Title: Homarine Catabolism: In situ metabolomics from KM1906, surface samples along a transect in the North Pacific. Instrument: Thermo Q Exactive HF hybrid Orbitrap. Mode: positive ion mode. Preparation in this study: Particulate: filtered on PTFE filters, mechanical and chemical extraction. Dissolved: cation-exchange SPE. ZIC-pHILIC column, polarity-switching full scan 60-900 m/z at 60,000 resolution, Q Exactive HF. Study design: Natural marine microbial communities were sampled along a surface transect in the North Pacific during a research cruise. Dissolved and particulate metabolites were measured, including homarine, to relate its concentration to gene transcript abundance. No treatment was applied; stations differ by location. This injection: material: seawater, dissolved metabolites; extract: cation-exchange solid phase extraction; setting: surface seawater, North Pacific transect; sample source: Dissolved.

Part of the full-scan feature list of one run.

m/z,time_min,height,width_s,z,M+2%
101.080,20.24,1.5e4,25,-,-
274.894,20.26,3.5e4,121,-,-
304.249,20.26,3.4e4,112,-,-
186.953,20.26,3.3e4,164,-,-
153.128,20.26,1.9e4,9,-,-
421.873,20.26,1.8e4,10,-,-
447.347,20.26,1.6e4,8,-,-
157.086,20.26,1.5e4,50,-,-
275.928,20.27,2.9e4,173,-,-
338.870,20.27,2.1e4,67,-,-
233.968,20.27,1.8e4,50,-,-
251.985,20.27,1.5e4,69,-,-
178.986,20.29,2.4e4,60,-,-
105.070,20.29,1.8e4,139,-,-
86.097,20.29,1.8e4,28,-,-
171.960,20.29,1.6e4,88,-,-
124.041,20.32,2.3e4,21,-,-
173.081,20.32,1.8e4,14,-,-
127.112,20.32,1.5e4,28,-,-
249.185,20.34,1.6e4,31,-,-
334.090,20.37,2.2e4,80,-,-
227.260,20.37,1.8e4,41,-,-
217.950,20.38,2.2e4,78,-,-
502.881,20.40,2.5e4,62,-,-
198.944,20.40,2.3e4,34,-,-
164.971,20.40,1.8e4,103,-,-
212.212,20.40,1.6e4,37,-,-
392.961,20.40,1.6e4,21,-,-
136.022,20.41,7.6e4,795,-,-
151.112,20.41,3.2e4,152,-,-
356.280,20.41,1.7e4,43,-,-
552.873,20.41,1.7e4,9,-,-
211.170,20.41,1.6e4,9,-,-
157.029,20.43,3.1e4,154,-,-
304.937,20.43,2.4e4,130,-,-
121.102,20.43,1.5e4,29,-,-
128.107,20.44,2.5e4,18,-,-
475.894,20.44,1.7e4,82,-,-
202.144,20.44,1.7e4,32,-,-
227.201,20.44,1.6e4,23,-,-
216.160,20.44,1.5e4,28,-,-
456.883,20.44,1.5e4,39,-,-
242.915,20.46,1.8e4,19,-,-
404.859,20.46,1.7e4,103,-,-
179.064,20.46,1.5e4,29,-,-
276.921,20.48,1.5e4,11,-,-
156.077,20.48,1.5e4,29,-,-
141.051,20.49,5.8e4,437,-,-
257.968,20.49,1.6e4,62,-,-
318.939,20.51,3.8e4,37,-,-
111.117,20.52,1.7e4,58,-,-
102.034,20.52,1.6e4,17,-,-
447.348,20.52,1.5e4,13,-,-
67.042,20.52,1.5e4,13,-,-
227.258,20.54,1.7e4,21,-,-
180.940,20.55,1.8e4,103,-,-
111.067,20.58,6.3e4,158,-,-
96.056,20.60,3.8e4,24,-,-
139.112,20.60,2.4e4,98,-,-
144.081,20.60,1.9e4,13,-,-
274.995,20.60,1.6e4,7,-,-
122.060,20.60,1.5e4,7,-,-
213.078,20.62,1.7e4,46,-,-
91.030,20.62,1.7e4,35,-,-
84.045,20.62,1.6e4,102,-,-
150.092,20.62,1.5e4,25,-,-
123.081,20.63,1.5e4,103,-,-
135.067,20.65,2.1e4,9,-,-
179.011,20.65,2.0e4,41,-,-
116.002,20.66,4.2e4,205,-,-
230.917,20.66,3.1e4,159,-,-
101.080,20.66,2.0e4,90,-,-
265.178,20.66,2.0e4,61,-,-
89.060,20.66,1.9e4,263,-,-
130.933,20.66,1.5e4,16,-,-
127.087,20.66,1.5e4,70,-,-
86.097,20.66,1.5e4,20,-,-
111.056,20.68,4.2e4,125,-,-
261.144,20.68,2.0e4,62,-,-
340.268,20.68,1.9e4,22,-,-
101.035,20.68,1.8e4,92,-,-
159.023,20.68,1.8e4,18,-,-
159.149,20.68,1.7e4,4,-,-
191.128,20.68,1.5e4,39,-,-
139.050,20.68,1.5e4,5,-,-
220.926,20.69,7.7e4,228,-,-
186.186,20.69,2.0e4,49,-,-
89.108,20.71,4.1e4,239,-,-
313.997,20.71,2.3e4,16,-,-
311.945,20.71,2.2e4,122,-,-
159.066,20.71,2.2e4,12,-,-
309.041,20.71,1.7e4,14,-,-
447.348,20.71,1.4e4,22,-,-
105.043,20.72,4.1e4,5,-,-
294.973,20.72,1.8e4,59,-,-
404.859,20.72,1.7e4,45,-,-
106.066,20.72,1.6e4,23,-,-
115.076,20.74,2.2e4,109,-,-
412.889,20.74,2.0e4,98,-,-
236.898,20.74,2.0e4,74,-,-
380.859,20.74,1.8e4,30,-,-
185.154,20.74,1.6e4,28,-,-
67.042,20.74,1.6e4,24,-,-
195.088,20.74,1.5e4,47,-,-
96.053,20.76,3.5e4,39,-,-
214.906,20.76,1.8e4,81,-,-
185.117,20.76,1.8e4,202,-,-
198.944,20.76,1.7e4,12,-,-
198.950,20.76,1.6e4,108,-,-
516.820,20.76,1.6e4,11,-,-
71.050,20.77,1.9e4,66,-,-
119.086,20.77,1.5e4,30,-,-
130.159,20.79,7.7e4,179,-,-
333.056,20.79,2.5e4,54,-,-
107.967,20.79,2.1e4,81,-,-
102.056,20.79,1.5e4,21,-,-
375.938,20.80,6.9e4,135,-,-
183.102,20.80,2.2e4,78,-,-
280.911,20.80,2.0e4,7,-,-
148.112,20.80,1.7e4,29,-,-
182.027,20.80,1.5e4,49,-,-
89.072,20.82,4.1e4,224,-,-
216.160,20.82,1.6e4,5,-,-
140.959,20.86,5.9e4,236,-,-
151.097,20.86,1.8e4,32,-,-
171.960,20.86,1.7e4,50,-,-
95.019,20.88,2.3e4,32,-,-
100.051,20.88,2.0e4,83,-,-
352.922,20.88,1.7e4,37,-,-
456.884,20.88,1.5e4,17,-,-
91.030,20.88,1.5e4,10,-,-
77.039,20.90,5.4e4,72,-,-
93.071,20.90,2.3e4,60,-,-
122.007,20.91,5.5e4,222,-,-
315.921,20.91,3.6e4,95,-,-
127.087,20.93,1.6e4,64,-,-
100.040,20.94,2.2e4,77,-,-
166.065,20.94,2.1e4,92,-,-
506.853,20.94,2.0e4,9,-,-
309.041,20.94,1.8e4,8,-,-
209.154,20.96,1.9e4,39,-,-
214.906,20.96,1.8e4,48,-,-
204.913,20.96,1.5e4,6,-,-
280.900,20.97,2.8e4,54,-,-
178.123,20.97,1.9e4,30,-,-
230.140,20.97,1.6e4,62,-,-
314.887,20.99,2.1e4,84,-,-
166.050,20.99,1.8e4,36,-,-
141.139,20.99,1.6e4,99,-,-
216.160,21.02,1.6e4,61,-,-
273.961,21.04,2.4e4,29,-,-
156.077,21.04,1.7e4,17,-,-
125.006,21.04,1.6e4,12,-,-
274.994,21.04,1.6e4,25,-,-
336.326,21.04,1.6e4,30,-,-
127.112,21.04,1.5e4,67,-,-
219.048,21.07,5.4e4,131,-,-
373.946,21.08,2.6e4,27,-,-
120.024,21.08,2.6e4,64,-,-
124.041,21.08,2.6e4,23,-,-
197.154,21.08,1.7e4,25,-,-
356.280,21.08,1.7e4,27,-,-
182.165,21.08,1.5e4,27,-,-
170.154,21.08,1.5e4,23,-,-
228.105,21.10,1.9e4,36,-,-
213.078,21.10,1.7e4,28,-,-
420.332,21.10,1.7e4,34,-,-
182.027,21.10,1.5e4,21,-,-
129.077,21.11,3.6e4,244,-,-
104.108,21.14,1.6e4,33,-,-
259.916,21.16,2.1e4,38,-,-
157.123,21.16,1.9e4,63,-,-
296.927,21.16,1.8e4,83,-,-
414.837,21.16,1.5e4,22,-,-
119.040,21.18,4.5e4,86,-,-
124.051,21.18,2.9e4,116,-,-
222.966,21.18,1.8e4,23,-,-
91.030,21.18,1.7e4,8,-,-
143.011,21.18,1.5e4,14,-,-
351.938,21.19,4.7e4,117,-,-
496.872,21.19,2.0e4,45,-,-
181.939,21.21,3.8e4,23,-,-
336.860,21.21,2.4e4,17,-,-
183.940,21.21,1.5e4,16,-,-
124.041,21.22,2.2e4,34,-,-
457.880,21.24,1.7e4,7,-,-
156.102,21.24,1.5e4,8,-,-
167.107,21.27,2.8e4,156,-,-
100.025,21.27,1.8e4,93,-,-
128.082,21.27,1.6e4,64,-,-
239.128,21.28,1.9e4,150,-,-
436.819,21.28,1.7e4,10,-,-
198.950,21.30,1.6e4,17,-,-
185.154,21.30,1.5e4,39,-,-
479.863,21.33,1.7e4,37,-,-
355.369,21.33,1.5e4,8,-,-
70.041,21.33,1.5e4,7,-,-
111.117,21.35,1.8e4,49,-,-
178.123,21.36,1.6e4,51,-,-
301.885,21.36,1.5e4,10,-,-
